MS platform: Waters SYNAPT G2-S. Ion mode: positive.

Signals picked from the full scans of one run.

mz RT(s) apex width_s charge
101.0600 645 1.2e5 14 -
420.1057 645 1.6e4 12 -
217.1545 645 9.9e3 12 -
758.2191 645 9.6e3 56 1
296.0655 650 7.7e5 16 1
236.9924 650 1.3e5 30 -
560.0769 650 1.0e5 12 -
598.0323 650 4.0e4 25 -
123.0554 650 9.7e3 25 -
258.1100 653 3.2e6 17 1
104.1071 653 1.6e6 17 1
184.0733 653 1.5e5 17 -
144.0656 653 9.1e4 17 -
290.1825 653 2.1e4 26 -
542.0660 653 9.7e3 17 -
306.1545 657 1.2e6 16 -
381.0785 657 3.1e5 33 1
442.9640 657 1.6e5 12 -
274.0918 657 4.8e4 12 -
324.1281 657 4.5e4 16 -
138.0550 657 4.1e4 12 -
145.0494 657 3.5e4 16 -
342.1376 657 3.2e4 16 -
226.0709 657 3.2e4 12 -
524.0556 657 3.1e4 12 -
162.0761 657 3.0e4 16 -
320.1697 657 2.7e4 17 -
426.9896 657 2.6e4 12 -
159.0764 657 2.2e4 16 -
127.0389 657 1.4e4 16 -
208.0604 657 1.3e4 16 -
126.0552 657 1.2e4 16 -
347.1553 657 1.2e4 21 -
325.1128 657 1.2e4 16 -
428.0353 657 1.2e4 21 -
163.0601 657 9.4e3 16 -
369.2124 662 8.0e4 17 1
357.2123 662 5.7e4 17 1
130.0498 662 1.6e4 12 -
380.0943 666 5.7e4 17 1
328.1112 666 5.0e4 14 -
345.1264 666 2.1e4 17 -
203.0524 666 1.3e4 12 -
348.0694 671 9.0e5 17 -
365.1046 671 7.2e5 22 1
370.0514 671 6.6e5 14 -
136.0619 671 3.9e5 17 -
364.1206 671 8.6e4 21 1
405.1470 671 4.9e4 17 -
267.0446 671 1.6e4 17 1
350.0747 671 1.4e4 21 -
305.0836 671 1.2e4 44 -
331.1104 671 1.0e4 17 -
245.0627 671 8.2e3 17 -
260.1714 674 5.8e4 21 -
631.1469 674 4.0e4 17 -
615.1731 674 3.6e4 17 -
282.1532 674 8.7e3 16 -
164.9300 679 2.4e5 16 -
186.9120 679 1.0e5 16 -
426.9900 679 2.5e4 12 -
342.9514 679 2.4e4 12 -
778.9064 679 2.0e4 21 -
124.9376 679 1.8e4 30 -
353.0922 679 1.2e4 16 -
696.9025 679 9.4e3 12 -
128.9538 683 4.9e5 17 -
104.9924 683 1.4e5 17 -
316.9202 683 1.1e5 17 -
186.9954 683 1.0e5 17 -
292.9592 683 9.3e4 17 -
268.9982 683 5.2e4 17 -
398.9226 683 3.9e4 17 -
480.9251 683 3.1e4 17 -
562.9285 683 3.1e4 17 -
438.9153 683 3.0e4 17 -
250.9488 683 2.9e4 17 -
380.8738 683 2.8e4 25 -
356.9125 683 2.8e4 17 -
552.8088 683 2.8e4 17 -
586.8891 683 2.6e4 17 -
504.8864 683 2.4e4 17 -
462.8761 683 1.9e4 21 -
658.7729 683 1.9e4 17 -
528.8475 683 1.8e4 17 -
520.9175 683 1.8e4 17 -
544.8788 683 1.7e4 17 -
486.8372 683 1.7e4 21 -
774.8546 683 1.6e4 21 -
332.9517 683 1.5e4 17 -
626.8814 683 1.5e4 17 -
740.7753 683 1.2e4 17 -
650.8428 683 1.1e4 17 -
274.9100 687 5.4e4 21 -
234.9176 687 4.8e4 21 -
340.8813 687 3.9e4 21 -
446.8451 687 3.7e4 17 -
422.8838 687 2.4e4 17 -
144.9275 687 1.3e4 30 -
256.9795 692 7.8e4 17 -
142.9482 692 5.7e4 17 -
381.0784 692 4.8e4 14 -
206.9405 692 1.9e4 17 -
268.9149 692 1.7e4 26 -
228.9226 692 1.5e4 21 -
244.0789 700 4.7e4 17 -
120.9663 700 1.1e4 35 -
354.1387 700 8.8e3 25 -
143.0316 700 8.8e3 21 -
364.1208 704 6.3e5 21 1
428.0355 704 3.2e5 17 1
450.0173 704 1.9e5 17 -
380.0943 704 1.8e5 17 -
136.0619 704 5.9e4 17 -
324.0449 704 3.9e4 12 -
382.0938 704 1.7e4 17 -
346.0261 704 1.3e4 26 -
489.1133 713 7.0e5 13 1
324.1285 713 4.9e5 13 -
342.1390 713 4.0e5 13 1
306.1180 713 3.6e5 13 -
162.0762 713 9.5e4 13 -
180.0869 713 7.8e4 13 -
144.0657 713 5.3e4 13 -
184.0734 713 4.9e4 13 -
222.0971 713 4.5e4 16 -
204.0865 713 3.6e4 16 -
126.0551 713 1.5e4 21 -
346.0404 717 1.0e5 16 -
457.1672 717 5.5e4 13 -
702.1259 717 5.4e4 21 -
112.0506 717 4.6e4 13 -
130.0500 717 3.9e4 16 -
368.0220 717 2.2e4 16 -
265.0080 717 1.9e4 21 -
305.0003 717 1.1e4 34 -
349.0697 722 7.0e4 25 -
277.1027 726 5.7e4 26 -
148.0604 726 1.7e4 14 -
422.2233 731 9.8e4 21 1
568.1833 731 2.5e4 21 1
130.0864 731 2.0e4 17 -
428.0356 734 2.3e5 21 1
239.1502 734 1.5e5 14 -
299.0132 734 3.7e4 12 -
450.0171 734 3.5e4 17 -
812.4049 734 3.2e4 21 -
745.1986 734 1.1e4 16 -
508.0011 739 1.6e5 16 -
283.0185 739 1.1e5 12 -
529.9825 739 5.1e4 16 -
136.0618 739 4.1e4 21 -
584.1568 743 1.0e4 21 -
427.0937 747 4.2e4 21 -
276.1545 747 1.4e4 37 -
613.1574 752 7.5e6 14 1
484.1148 752 1.8e6 14 1
355.0732 752 8.4e5 14 1
635.1388 752 5.9e5 18 1
538.1251 752 3.0e5 14 -
651.1126 752 2.6e5 14 1
595.1465 752 2.4e5 14 -
130.0500 752 2.2e5 18 -
307.0827 752 2.1e5 14 2
409.0835 752 2.0e5 14 -
308.0888 752 1.0e5 14 -
298.5693 752 7.8e4 14 -
275.5666 752 6.2e4 14 -
550.1246 752 5.0e4 14 -
243.0431 752 3.9e4 18 -
177.0326 752 3.3e4 18 -
421.0831 752 2.8e4 18 -
348.0696 752 2.8e4 26 -
179.0482 752 2.6e4 18 -
379.1030 752 1.9e4 14 2
346.0874 752 1.8e4 26 -
370.0979 752 1.5e4 14 -
813.1639 752 1.1e4 26 -
848.3981 752 8.2e3 26 -
526.1719 756 3.6e4 18 -
486.1797 756 2.4e4 18 -
542.1456 756 2.0e4 23 -
504.1899 756 1.8e4 18 -
527.1563 761 9.7e5 17 1
543.1301 761 4.9e5 17 1
508.0006 769 2.7e4 26 -
232.0364 773 3.0e4 12 -
151.0864 773 1.7e4 12 -
249.0632 773 1.2e4 12 -
147.1126 773 8.9e3 26 -
335.1336 773 8.6e3 17 -
431.2339 777 1.0e4 21 -
184.0732 782 3.3e6 14 1
104.1069 782 2.0e5 26 -
124.9997 782 1.9e5 14 -
262.0502 782 3.5e4 17 -
206.0548 782 3.3e4 14 -
222.0289 782 3.2e4 17 -
166.0625 782 1.7e4 14 -
146.9816 782 1.7e4 14 -
